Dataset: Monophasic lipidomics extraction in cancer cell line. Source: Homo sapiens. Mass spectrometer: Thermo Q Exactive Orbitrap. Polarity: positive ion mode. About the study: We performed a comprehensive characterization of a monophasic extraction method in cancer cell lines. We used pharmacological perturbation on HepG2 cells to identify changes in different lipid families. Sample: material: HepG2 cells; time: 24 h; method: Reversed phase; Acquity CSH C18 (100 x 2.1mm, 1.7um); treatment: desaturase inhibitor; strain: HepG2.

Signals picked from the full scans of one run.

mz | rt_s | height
593.5520 | 696 | 2.7e5
633.5445 | 697 | 6.5e5
480.8440 | 697 | 5.6e5
654.6046 | 697 | 3.3e5
302.1448 | 697 | 3.3e5
698.7799 | 697 | 3.3e5
659.5600 | 697 | 3.0e5
720.7622 | 697 | 2.8e5
790.7397 | 697 | 2.5e5
496.8072 | 697 | 4.5e5
628.5890 | 697 | 4.2e5
696.6301 | 697 | 2.9e5
382.8663 | 698 | 2.2e6
262.9072 | 698 | 1.6e6
413.2668 | 698 | 5.4e5
354.8672 | 698 | 3.2e5
662.6457 | 698 | 3.9e6
792.8293 | 698 | 1.6e6
644.6353 | 698 | 1.1e6
705.7243 | 698 | 1.0e6
804.6853 | 698 | 9.0e5
806.8452 | 698 | 8.2e5
763.7665 | 698 | 5.0e5
656.5838 | 698 | 3.9e5
692.7627 | 698 | 3.7e5
684.6281 | 698 | 3.7e5
726.6616 | 698 | 3.3e5
722.6457 | 698 | 3.1e5
812.7254 | 698 | 2.9e5
842.7088 | 698 | 2.4e5
864.6915 | 698 | 2.0e5
367.3364 | 699 | 2.5e6
572.8041 | 699 | 5.2e5
810.6383 | 699 | 3.0e5
932.6820 | 699 | 2.2e5
737.7503 | 700 | 3.5e6
672.6270 | 700 | 2.1e6
751.7656 | 700 | 1.6e6
524.4596 | 700 | 9.7e5
632.6309 | 700 | 4.5e5
